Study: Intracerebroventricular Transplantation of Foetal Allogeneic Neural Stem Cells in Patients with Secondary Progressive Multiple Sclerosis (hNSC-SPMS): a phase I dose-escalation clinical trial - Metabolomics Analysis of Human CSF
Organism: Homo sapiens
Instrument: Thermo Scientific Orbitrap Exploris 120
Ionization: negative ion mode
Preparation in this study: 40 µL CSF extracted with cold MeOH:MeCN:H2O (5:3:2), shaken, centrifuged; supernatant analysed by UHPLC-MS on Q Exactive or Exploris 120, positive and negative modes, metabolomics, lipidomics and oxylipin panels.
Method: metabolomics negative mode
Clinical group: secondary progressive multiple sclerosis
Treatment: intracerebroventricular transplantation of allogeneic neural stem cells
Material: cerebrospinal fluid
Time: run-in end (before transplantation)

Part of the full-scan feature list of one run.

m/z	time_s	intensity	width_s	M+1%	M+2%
738.9134	46	2.8e5	6	-	-
681.9372	46	2.4e5	6	-	-
717.9075	46	2.1e5	5	-	-
601.9113	46	1.6e5	2	-	-
550.9458	47	4.9e5	6	-	-
524.9676	47	4.4e5	6	-	-
810.8831	47	3.3e5	6	-	-
611.4371	47	1.9e5	5	-	-
637.9214	47	1.8e5	5	-	-
698.9180	47	1.7e5	5	-	-
773.9070	47	1.6e5	4	-	-
476.9576	47	1.5e5	4	-	-
548.9569	47	4.6e5	6	-	-
753.9363	47	3.7e5	5	-	-
700.9253	47	2.5e5	3	-	-
581.9143	47	2.4e5	3	-	-
749.9455	47	2.4e5	5	-	-
806.9184	47	2.4e5	5	-	-
660.9317	47	2.3e5	5	-	-
529.9401	47	2.3e5	5	-	-
757.9011	47	2.3e5	5	-	-
599.9341	47	2.1e5	4	-	-
592.4486	47	2.1e5	4	-	-
750.8929	47	2.0e5	2	-	-
657.9177	47	1.8e5	4	-	-
145.0982	47	1.6e5	4	-	-
768.4359	47	1.5e5	2	-	-
704.9190	47	1.1e6	6	38	-
786.9223	47	9.1e5	6	35	-
639.9565	47	8.7e5	6	-	-
659.9523	47	6.9e5	6	-	-
360.9895	47	6.8e5	7	-	-
577.9493	47	6.6e5	5	-	-
610.9353	47	5.2e5	4	-	-
662.9086	47	4.6e5	6	-	-
690.9035	47	3.7e5	6	-	-
533.9861	47	3.7e5	6	-	-
908.9180	47	3.7e5	5	-	-
767.9336	47	3.4e5	6	-	-
820.9163	47	3.1e5	5	-	-
626.9371	47	2.8e5	5	-	-
729.9467	47	2.5e5	4	-	-
765.9172	47	2.5e5	4	-	-
802.8966	47	2.4e5	5	-	-
614.9580	47	2.4e5	5	-	-
683.9142	47	2.2e5	5	-	-
213.0857	47	2.1e5	4	-	-
708.9411	47	1.9e5	3	-	-
885.8793	47	1.8e5	2	-	-
754.9738	47	1.8e5	5	-	-
770.9490	47	1.7e5	3	-	-
563.9336	47	1.6e5	2	-	-
731.9042	47	1.4e5	3	-	-
507.9269	47	1.3e5	2	-	-
744.9118	47	5.4e5	5	-	-
892.8861	47	4.2e5	5	-	-
647.9437	47	4.1e5	1	64	-
772.9066	47	3.9e5	6	-	-
227.1013	47	3.8e5	5	-	-
696.9323	47	3.7e5	6	-	-
589.9303	47	3.4e5	5	-	-
587.4761	47	3.4e5	6	-	-
734.9476	47	3.4e5	5	-	-
667.9407	47	3.2e5	6	-	-
794.9377	47	3.1e5	5	-	-
808.9357	47	3.1e5	5	-	-
654.9212	47	2.4e5	6	-	-
619.4525	47	2.2e5	2	-	-
686.9376	47	2.1e5	6	-	-
798.9029	47	2.0e5	4	-	-
662.4710	47	2.0e5	2	-	-
818.8993	47	1.8e5	4	-	-
787.9018	47	1.7e5	2	-	-
730.8956	47	1.7e5	2	-	-
238.9939	47	1.6e5	3	-	-
635.9043	47	1.6e5	5	-	-
732.9028	47	1.6e5	4	-	-
796.9545	47	1.5e5	2	-	-
675.8979	47	1.4e5	2	-	-
584.9392	48	7.7e5	6	-	-
630.9596	48	4.1e5	6	-	-
663.9172	48	3.5e5	5	-	-
761.9236	48	2.3e5	4	-	-
719.9248	48	2.1e5	5	-	-
693.9173	48	2.1e5	4	-	-
850.8756	48	1.9e5	5	-	-
587.9534	48	1.8e5	5	-	-
578.9282	48	1.8e5	4	-	-
873.8981	48	1.7e5	3	-	-
713.9131	48	1.7e5	4	-	-
225.0245	48	1.6e5	3	-	-
255.1075	48	1.5e5	5	-	-
194.1034	48	9.4e5	5	-	-
126.9647	48	5.5e5	4	-	-
604.9354	48	2.6e5	6	-	-
716.9002	48	2.6e5	2	-	-
679.9204	48	2.2e5	2	-	-
720.9231	48	1.9e5	5	-	-
698.9473	48	1.4e5	2	-	-
508.9644	48	5.7e5	7	-	-
329.9878	48	3.1e5	8	-	-
642.9122	48	2.1e5	4	-	-
676.9053	48	2.0e5	2	-	-
760.8852	48	1.5e5	2	-	-
156.9909	48	6.7e5	7	-	-
466.9539	48	4.4e5	6	-	-
614.9288	48	3.3e5	6	-	-
608.9006	48	3.2e5	2	-	-
728.8802	48	3.0e5	4	-	-
720.8932	48	2.1e5	6	-	-
572.9180	48	2.0e5	3	-	-
534.9412	48	2.0e5	8	-	-
615.9080	48	1.9e5	1	-	-
452.9383	48	1.8e5	6	-	-
142.9752	48	1.6e5	2	-	-
678.8824	48	1.4e5	2	-	-
744.8543	48	1.4e5	1	-	-
634.8963	48	1.1e5	1	-	-
548.8997	48	8.3e4	1	-	-
314.9687	49	1.2e6	8	-	-
434.9486	49	9.9e5	6	-	-
354.9611	49	7.8e5	8	-	-
436.9642	49	7.7e5	7	-	-
474.9411	49	5.8e5	2	-	-
502.9362	49	5.1e5	5	-	-
420.9329	49	4.6e5	2	-	-
540.9129	49	4.5e5	2	19	-
344.9582	49	4.5e5	7	-	-
384.9507	49	3.6e5	2	-	-
532.9256	49	3.4e5	3	-	-
580.9055	49	3.2e5	6	-	-
450.9226	49	3.1e5	2	-	-
646.8774	49	2.6e5	6	-	-
542.9285	49	2.4e5	7	-	-
686.8696	49	2.3e5	4	-	-
768.8723	49	2.1e5	4	-	-
600.9129	49	1.8e5	1	-	-
218.9499	49	1.7e5	4	-	-
330.9427	49	1.7e5	2	-	-
518.9101	49	1.6e5	1	-	-
241.0564	49	1.6e5	45	-	-
714.8649	49	1.5e5	2	-	-
632.8618	49	1.4e5	3	-	-
638.8897	49	1.4e5	2	-	-
648.8930	49	1.4e5	1	-	-
130.9442	49	1.4e5	2	-	-
792.8339	49	1.3e5	1	-	-
386.9428	49	1.2e5	2	-	-
752.8412	49	1.1e5	1	-	-
776.8031	49	1.0e5	2	-	-
128.9805	49	7.0e4	2	-	-
262.9552	49	5.3e5	7	-	-
215.0328	49	4.2e5	2	-	-
173.1044	49	4.0e5	5	-	-
604.8666	49	2.5e5	2	-	-
490.9149	49	2.3e5	2	-	-
408.9119	49	2.2e5	2	-	-
526.8972	49	2.1e5	2	-	-
94.9806	49	1.8e5	21	-	-
670.8384	49	1.7e5	2	-	-
566.8897	49	1.6e5	1	-	-
422.9486	49	1.4e5	4	-	-
196.9833	49	1.4e5	2	-	-
662.8514	49	1.3e5	1	-	-
558.9022	49	1.3e5	1	-	-
488.9204	49	1.2e5	1	-	-
620.8406	49	1.1e5	1	-	-
596.8793	49	1.0e5	2	-	-
173.0092	49	1.0e5	1	-	-
208.9859	49	9.7e4	2	-	-
726.8047	49	8.2e4	1	-	-
624.8741	49	7.2e4	1	-	-
426.9354	49	7.2e4	1	-	-
882.7663	49	6.8e4	2	-	-
248.9854	49	6.4e4	2	-	-
352.9454	49	1.2e6	3	9	-
392.9380	49	7.6e5	2	-	-
458.9098	49	5.2e5	3	-	-
302.9477	49	3.1e5	3	-	-
564.8741	49	3.0e5	3	-	-
378.9223	49	2.9e5	2	-	-
460.9255	49	2.6e5	3	-	-
588.8354	49	2.4e5	2	-	-
368.9194	49	2.4e5	3	-	-
444.8941	49	2.2e5	2	-	-
248.9395	49	1.8e5	2	-	-
580.8482	49	1.5e5	2	-	-
226.9964	49	1.5e5	4	-	-
288.9320	49	1.3e5	2	-	-
484.8866	49	1.3e5	2	-	-
436.9068	49	1.3e5	2	-	-
694.7998	49	1.2e5	2	-	-
604.8095	49	1.2e5	2	-	-
498.8450	49	1.2e5	2	-	-
370.9349	49	1.2e5	2	-	-
326.9663	49	1.1e5	3	-	-
734.7347	49	9.3e4	2	-	-
131.0826	49	9.3e4	2	-	-
750.7661	49	8.6e4	2	-	-
590.8511	49	8.2e4	1	-	-
